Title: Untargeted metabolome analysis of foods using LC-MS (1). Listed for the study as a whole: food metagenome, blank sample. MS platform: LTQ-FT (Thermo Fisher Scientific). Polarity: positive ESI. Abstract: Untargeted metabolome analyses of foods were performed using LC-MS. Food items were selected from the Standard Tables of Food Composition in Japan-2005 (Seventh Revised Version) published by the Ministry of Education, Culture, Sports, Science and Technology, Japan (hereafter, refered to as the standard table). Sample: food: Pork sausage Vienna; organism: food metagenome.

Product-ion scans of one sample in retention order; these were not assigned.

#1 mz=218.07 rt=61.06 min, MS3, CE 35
98.0941:5 106.8060:5 121.0581:17 123.9554:5 133.0799:5 135.9885:17 137.0658:41 138.1257:100 145.0133:18 159.1561:25 176.1481:12 190.2650:25 201.1598:59

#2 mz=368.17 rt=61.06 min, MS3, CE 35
332.3923:6 350.2925:100

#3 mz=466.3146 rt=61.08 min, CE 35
285.2228:7 412.4042:11 430.2651:75 448.2124:100 449.2434:4 457.1334:3

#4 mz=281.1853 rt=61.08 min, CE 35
201.1269:7 218.2576:26 234.1765:100 235.1346:4 263.0553:5

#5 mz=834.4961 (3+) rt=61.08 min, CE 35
654.9302:13 738.7526:19 776.6937:43 809.5759:47 1014.8532:13 1107.6714:15 1114.6337:19 1164.1975:50 1164.8405:14 1940.5936:16 1950.1183:100 1972.5406:20 1979.8695:70 1984.0325:21

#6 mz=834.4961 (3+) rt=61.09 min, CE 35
654.9258:22 738.9523:18 772.1405:16 776.6202:37 809.8918:60 873.3998:13 1014.9116:9 1107.9451:33 1114.9666:9 1157.6970:12 1164.3945:38 1883.4855:100 1966.9764:81 1971.2704:8

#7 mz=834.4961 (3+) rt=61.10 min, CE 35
655.0872:14 739.2151:18 776.9060:35 809.7945:39 986.5480:11 1015.1003:9 1107.8210:18 1108.8212:8 1164.4730:24 1165.2710:9 1933.2155:7 1989.8688:18 1993.7465:100 1994.7579:16

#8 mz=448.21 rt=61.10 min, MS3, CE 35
267.1538:3 412.4103:26 430.2923:100

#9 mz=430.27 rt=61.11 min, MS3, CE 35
337.3809:20 412.3715:100

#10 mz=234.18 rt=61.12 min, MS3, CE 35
109.9167:27 124.0576:13 139.9632:28 142.2359:10 159.0247:56 161.0943:16 174.1781:15 175.0172:13 176.0931:12 192.1247:20 201.0831:100 202.1309:23 216.1232:12 217.2004:21

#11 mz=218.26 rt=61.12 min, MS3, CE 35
72.4290:13 106.8682:33 121.0886:8 130.9976:16 135.7845:20 137.0736:48 138.1034:84 145.0705:29 147.1748:8 159.0654:72 175.3266:11 176.2232:15 187.2181:16 201.1717:100

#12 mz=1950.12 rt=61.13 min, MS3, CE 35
1731.9902:5 1833.3030:35 1840.3674:4 1877.2600:5 1881.4722:42 1901.8076:17 1904.2659:46 1915.2244:13 1917.3420:38 1918.9109:6 1933.4065:88 1939.0466:6 1940.6436:26 1941.9219:100

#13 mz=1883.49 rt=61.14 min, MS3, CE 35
881.7072:6 1117.9952:3 1165.6989:11 1227.6521:23 1706.5233:3 1711.3152:17 1837.6200:100 1843.7888:54 1854.6371:50 1857.9005:11 1860.1996:4 1865.8065:14 1869.9600:8 1877.8976:4

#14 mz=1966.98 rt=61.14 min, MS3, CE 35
1330.0283:22 1713.4167:16 1752.2080:44 1847.8491:58 1879.0669:17 1879.7000:19 1897.2639:58 1908.5891:100 1926.2273:18 1940.6431:55 1941.9971:81 1947.1438:87 1951.1594:94 1959.7869:17

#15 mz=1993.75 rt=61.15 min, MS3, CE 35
1764.9670:5 1889.9963:24 1908.2717:6 1909.7314:9 1936.5527:21 1952.5745:35 1953.1775:43 1969.8020:5 1971.9578:5 1975.1497:56 1976.5081:100 1986.6975:4 1990.9153:23 1991.8403:56

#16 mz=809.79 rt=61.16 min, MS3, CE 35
416.8408:15 437.4983:17 510.3206:25 550.2958:3 555.6295:46 655.0035:7 721.2253:12 741.1344:18 772.5324:12 774.8572:42 776.8211:15 781.6505:5 798.2740:100

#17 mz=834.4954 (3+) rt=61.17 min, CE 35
739.0877:44 772.2690:33 776.7907:91 809.7368:100 873.2092:22 986.2600:20 987.2756:16 1107.9116:44 1115.0989:18 1164.5569:96 1165.2808:15 1903.0648:17 1969.3352:38 1994.1288:31

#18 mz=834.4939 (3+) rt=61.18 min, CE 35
655.1013:42 739.1767:24 776.8444:98 809.8105:100 873.3354:14 929.7988:14 1014.8327:19 1107.9315:36 1108.7932:27 1164.5751:67 1165.2942:27 1193.7239:16 1194.6677:12 1950.6385:33

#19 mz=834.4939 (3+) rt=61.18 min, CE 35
655.0145:25 738.8085:20 776.6741:35 809.5239:64 873.2023:13 1014.6221:20 1107.8574:54 1114.5634:10 1164.2065:49 1164.9015:15 1193.6052:16 1814.2809:16 1978.5114:16 1982.1863:100

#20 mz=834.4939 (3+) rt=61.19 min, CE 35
654.9356:45 739.3326:55 776.7257:100 777.3605:50 809.6926:93 810.3130:67 873.3320:35 986.4885:33 1015.3735:36 1107.9170:56 1164.4644:94 1165.4050:66 1908.0012:35 1971.1516:38

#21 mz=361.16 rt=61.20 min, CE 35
188.1264:4 197.1583:6 247.2122:4 272.2299:8 288.0752:5 301.0940:9 315.1767:8 319.8279:8 325.2541:29 329.0263:4 333.3716:40 342.4163:26 343.2194:100 344.3035:6

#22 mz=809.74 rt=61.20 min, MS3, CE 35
436.4390:6 490.4400:10 646.5839:56 704.4423:72 770.3762:80 772.2659:33 776.8443:100 797.5209:9

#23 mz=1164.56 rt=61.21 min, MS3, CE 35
720.6938:24 824.8149:21 906.6415:27 907.8762:20 980.3752:43 986.3630:20 1005.5713:16 1019.7186:46 1057.9481:21 1065.1154:42 1107.9537:100 1114.7313:48 1118.5559:22 1138.6451:18

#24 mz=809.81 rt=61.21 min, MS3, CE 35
324.3463:15 549.5281:16 605.6187:18 655.7153:25 663.4692:27 695.6544:26 728.7117:16 739.2034:21 754.1000:24 769.3099:17 770.7028:64 772.0668:82 776.7811:63 797.7355:100

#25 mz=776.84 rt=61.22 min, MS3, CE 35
295.2890:18 494.3445:13 546.5378:15 554.9435:13 559.9763:74 637.7784:87 646.5699:32 654.8602:32 664.4683:13 696.5575:28 739.2131:100 744.1646:20 755.0591:21 764.6447:68

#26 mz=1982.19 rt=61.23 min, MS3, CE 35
1723.9741:62 1818.9324:20 1871.6501:48 1879.1440:40 1883.6721:12 1888.9331:11 1909.5688:26 1911.7588:47 1922.4719:12 1923.5364:30 1950.0320:36 1955.3735:61 1957.4175:100 1975.8391:12

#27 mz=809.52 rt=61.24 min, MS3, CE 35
559.7621:100 772.7574:18

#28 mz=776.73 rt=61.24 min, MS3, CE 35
284.1305:42 437.1016:16 505.3501:33 534.7667:12 637.5576:26 649.6791:12 706.3958:14 729.8631:21 734.4839:45 738.9705:100 743.4374:85 746.5714:19 755.5361:29 763.9588:18

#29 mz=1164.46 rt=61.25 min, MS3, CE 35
437.2325:30 663.2019:56 764.5194:31 793.6847:33 906.3925:77 907.2391:50 1019.6274:72 1040.8535:44 1059.5898:49 1108.0405:100 1114.8693:36 1118.6541:44 1141.5990:83 1146.2629:32

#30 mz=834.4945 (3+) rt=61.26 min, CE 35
655.1736:42 739.1537:26 776.7672:90 809.8130:100 873.2730:23 986.1548:14 986.7903:16 1107.9293:61 1108.7621:27 1115.0804:12 1164.4388:55 1165.3196:30 1961.6561:24 1992.2166:14

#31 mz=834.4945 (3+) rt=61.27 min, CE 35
654.9800:55 739.0534:34 776.5898:85 809.7110:100 986.4737:28 1107.8181:89 1114.7550:29 1164.1919:88 1886.5831:77 1938.9796:28 1970.0339:81 1990.2267:31 1992.8090:32 1994.1342:27

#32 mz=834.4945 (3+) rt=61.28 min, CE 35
655.1772:33 739.0093:26 776.3429:17 776.9623:70 809.9117:100 873.1419:11 986.2624:20 1108.2842:45 1109.2606:10 1164.5493:39 1165.4746:29 1194.7061:10 1954.0255:9 1967.6232:9

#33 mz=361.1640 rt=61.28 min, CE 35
193.0308:7 248.3132:11 301.3392:9 303.2380:8 304.3034:10 311.1927:10 314.8952:8 325.2626:16 329.4028:12 330.3103:9 333.2373:15 342.3522:40 343.2057:100 352.8076:8

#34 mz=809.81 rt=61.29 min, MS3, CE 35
646.0391:49 647.0629:42 691.6766:100

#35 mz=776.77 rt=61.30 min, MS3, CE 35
437.5240:30 564.2391:25 663.3448:100 664.6523:25 705.8860:46 706.6342:35 733.3350:53 734.3130:45 739.1219:25 743.3260:72 744.4558:66 748.2728:33 754.8151:33 764.5479:67

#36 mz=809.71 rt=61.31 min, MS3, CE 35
346.5143:14 554.8560:12 605.5309:54 640.8400:50 663.7309:48 664.5506:31 701.0552:6 704.6044:55 727.1165:31 734.4106:31 735.7331:49 772.5312:20 776.4828:29 798.1283:100

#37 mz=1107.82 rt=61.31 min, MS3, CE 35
409.5283:29 663.9276:74 691.8691:14 720.5927:19 744.1277:67 907.2168:19 937.0582:28 1001.5057:91 1020.9198:49 1037.3864:30 1051.6157:100 1060.9104:65

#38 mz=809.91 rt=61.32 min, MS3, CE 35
537.4696:28 605.5582:27 654.8717:51 665.7588:14 704.7191:44 734.2681:31 760.8412:14 767.2698:24 771.5851:44 776.9507:100 779.8511:15 790.8045:59 791.6932:24 797.9964:31

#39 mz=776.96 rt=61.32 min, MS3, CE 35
338.3524:24 510.4880:31 541.3904:15 550.4472:18 601.7228:16 649.6979:20 702.5737:15 706.0082:77 712.1878:37 739.0649:40 740.9708:20 742.1923:39 743.5878:86 764.4238:100

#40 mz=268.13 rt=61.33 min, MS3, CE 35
212.0501:100 252.1829:8

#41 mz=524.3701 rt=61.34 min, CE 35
184.0680:15 506.4212:100

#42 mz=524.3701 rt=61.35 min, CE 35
184.0347:17 185.1005:5 506.3971:43 507.4617:100

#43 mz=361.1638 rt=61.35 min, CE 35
144.9860:4 211.2461:4 212.9314:5 215.0804:6 250.2548:4 271.3359:6 300.7416:11 325.2799:24 333.3695:17 337.8062:6 343.0687:100 346.0810:6

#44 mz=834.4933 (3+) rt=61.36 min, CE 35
655.1196:52 738.9623:36 776.8536:100 809.6527:73 810.3555:46 873.2082:18 986.3727:23 1014.8676:25 1107.6233:25 1108.3724:47 1114.8999:18 1164.5518:83 1165.4552:37 1981.4503:59

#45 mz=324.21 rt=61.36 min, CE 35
268.2143:100

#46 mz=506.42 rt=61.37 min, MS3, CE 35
162.9689:3 311.3582:4 323.3960:5 447.3817:100

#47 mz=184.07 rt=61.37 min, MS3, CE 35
60.0743:6 85.9870:100 124.8830:26 165.8041:25

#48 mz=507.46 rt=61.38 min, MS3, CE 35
162.9441:9 267.4619:4 312.4982:6 324.3843:5 447.5035:14 448.3847:100

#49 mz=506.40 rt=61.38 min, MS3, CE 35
166.1765:7 184.2076:5 324.2401:5 447.3484:100 448.4232:41 492.8013:5

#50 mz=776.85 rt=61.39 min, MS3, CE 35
430.7932:8 550.1176:14 552.3857:7 628.4843:12 663.7071:10 668.8137:16 697.9337:5 723.9722:47 734.4657:39 738.9743:14 741.0778:15 743.6743:100 747.8067:29 765.9808:20

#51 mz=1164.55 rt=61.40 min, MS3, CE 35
431.4836:11 470.2571:22 663.7278:6 764.6426:50 932.6477:12 953.0480:15 993.2061:27 1001.7609:100 1009.8350:49 1019.6304:70 1020.7720:51 1044.1722:64 1108.2556:42 1120.8906:17

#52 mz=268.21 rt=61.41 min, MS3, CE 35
212.1438:100 252.1117:4

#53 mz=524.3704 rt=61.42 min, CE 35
184.0163:11 506.5211:100

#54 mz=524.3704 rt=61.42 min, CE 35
184.0751:19 506.4803:100 507.5353:74

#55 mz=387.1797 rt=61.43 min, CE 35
167.1263:15 181.1337:100 182.9677:7 189.1336:3 219.0383:16 233.0779:8 263.1305:6 351.2680:7 355.2199:3 368.4413:15 369.2728:81 377.7916:4

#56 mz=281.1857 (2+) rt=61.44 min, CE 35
201.1562:7 218.2533:33 234.1773:100 235.2341:6 263.1497:7

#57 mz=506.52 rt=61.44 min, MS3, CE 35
447.2945:100

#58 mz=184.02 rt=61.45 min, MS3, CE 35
60.1695:18 85.9279:100 124.9544:49 157.0274:18

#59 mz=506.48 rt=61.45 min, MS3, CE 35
162.8798:6 267.3770:6 311.4157:20 312.5097:4 447.3924:100 448.2948:35

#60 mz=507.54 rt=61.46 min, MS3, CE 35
162.7712:6 268.5708:3 283.4870:6 312.3185:12 434.5767:10 447.3062:20 448.4279:100

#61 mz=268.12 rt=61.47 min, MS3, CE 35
212.0375:100 252.2870:8

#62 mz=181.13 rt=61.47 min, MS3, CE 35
90.8392:10 93.0030:4 122.7644:5 136.1922:8 136.9043:4 148.0566:45 165.9825:100

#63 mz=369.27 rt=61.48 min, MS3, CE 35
165.3562:5 177.0305:5 181.1447:4 207.1847:8 255.2856:4 311.1306:4 322.8047:10 327.3723:4 328.8420:7 333.4557:11 337.2852:24 341.4421:15 347.3477:4 351.2937:100

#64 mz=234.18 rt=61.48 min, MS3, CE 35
110.0684:20 125.0197:11 130.9550:8 140.0587:25 149.2464:6 159.1298:72 161.1484:23 174.0060:33 192.0784:9 199.1630:9 201.0995:100 202.1167:21 216.2052:21 217.2079:21

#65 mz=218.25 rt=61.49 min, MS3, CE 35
92.9785:4 107.9857:8 122.9561:4 136.2359:9 137.2336:24 138.1144:100 145.2879:8 159.3104:26 173.2452:14 190.1374:32 201.2060:42

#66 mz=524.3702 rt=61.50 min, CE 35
184.0098:13 506.4519:100

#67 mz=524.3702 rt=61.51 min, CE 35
183.9899:17 506.4623:100 507.4424:51

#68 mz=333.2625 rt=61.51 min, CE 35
279.2067:9 297.1725:100 315.1474:39

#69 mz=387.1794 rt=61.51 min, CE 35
167.1059:13 181.0645:67 183.0585:8 219.0637:7 233.0894:7 351.3159:9 368.2605:18 369.2920:100

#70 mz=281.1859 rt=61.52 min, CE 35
136.0673:3 201.1642:8 218.1713:40 234.1547:100 235.0476:8 263.1697:6

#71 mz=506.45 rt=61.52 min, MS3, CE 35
447.4078:100

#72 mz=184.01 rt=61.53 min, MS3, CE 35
60.2138:21 70.9278:7 85.8956:100 124.9794:25 166.2828:14

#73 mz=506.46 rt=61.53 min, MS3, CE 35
180.9727:4 311.3764:9 447.3083:100 448.4487:54

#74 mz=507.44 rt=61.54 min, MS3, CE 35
312.0111:4 447.3362:19 448.3709:100

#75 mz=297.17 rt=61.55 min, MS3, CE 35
261.2990:7 279.2110:100

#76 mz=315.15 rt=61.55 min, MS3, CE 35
297.3128:100

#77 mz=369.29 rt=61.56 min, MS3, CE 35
177.1829:13 215.1589:6 240.3609:5 252.5425:6 258.4852:7 271.2011:4 277.2231:9 294.2523:8 309.1592:7 323.3682:10 331.2522:7 333.3299:8 337.2380:12 351.2982:100

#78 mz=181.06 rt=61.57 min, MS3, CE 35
105.8916:9 137.1099:16 148.0510:100 149.0723:5 166.0460:86

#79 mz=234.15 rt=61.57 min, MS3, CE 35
94.8942:9 109.8571:28 134.0423:5 135.8796:5 139.7543:21 147.2126:36 148.1903:14 159.1085:50 160.9035:13 173.9896:10 191.8358:8 201.1620:100 202.3605:7 217.3290:18

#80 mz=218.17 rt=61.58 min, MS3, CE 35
83.2963:4 108.1328:5 120.8901:5 132.9089:3 136.0710:5 136.9770:35 138.1153:100 144.9899:22 159.0909:16 173.3013:11 190.2283:9 201.2505:67

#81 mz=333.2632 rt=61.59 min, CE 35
279.2217:7 297.2007:100 315.1491:34

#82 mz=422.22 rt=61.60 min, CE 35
189.2329:6 212.8679:5 219.0772:4 241.0819:7 257.0177:4 265.0342:3 268.2458:4 333.0110:10 337.2280:5 387.0159:100 403.3459:20 404.0906:24 405.1755:6 412.9821:8

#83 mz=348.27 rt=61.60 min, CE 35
109.0300:5 154.9921:22 172.8862:100 185.1059:4 212.9147:45 284.9809:8 288.2063:7 295.1491:69 299.2318:17 301.3452:4 303.1734:6 307.1715:4 313.3073:49 331.2615:15

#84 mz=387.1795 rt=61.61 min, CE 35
166.9227:12 181.1153:38 219.1655:5 232.8915:12 326.9070:4 351.4225:8 368.6558:36 369.2701:100

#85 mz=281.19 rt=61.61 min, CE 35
152.0612:4 201.1390:11 218.2280:31 234.1616:100 235.1838:8 263.1619:7

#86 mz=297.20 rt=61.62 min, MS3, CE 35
243.2539:3 261.1790:7 279.2733:100

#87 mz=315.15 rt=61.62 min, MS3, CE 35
278.9164:4 297.2739:100

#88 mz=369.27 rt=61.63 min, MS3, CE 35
167.0125:6 177.0670:8 181.1385:5 193.1027:6 207.0140:6 215.1623:5 225.0353:5 333.2189:9 337.2234:27 338.3337:8 339.3895:14 341.3412:5 349.2643:7 351.2915:100

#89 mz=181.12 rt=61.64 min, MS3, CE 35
122.0208:16 122.9093:6 125.2184:37 136.1126:15 136.9419:36 138.1597:13 148.0349:28 151.2832:18 166.0279:100

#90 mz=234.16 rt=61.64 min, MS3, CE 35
109.3183:18 110.0066:17 121.4310:31 124.0432:54 139.9441:16 147.2643:14 159.0737:72 160.8520:23 175.4097:23 192.3848:17 201.0667:100 202.1094:54 216.1362:17 217.2190:50

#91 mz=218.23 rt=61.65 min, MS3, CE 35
77.2803:13 95.0847:11 106.9459:6 119.0784:10 121.0388:27 136.1067:17 137.0985:28 138.1019:87 145.0394:30 158.9922:49 190.1436:21 201.2413:100
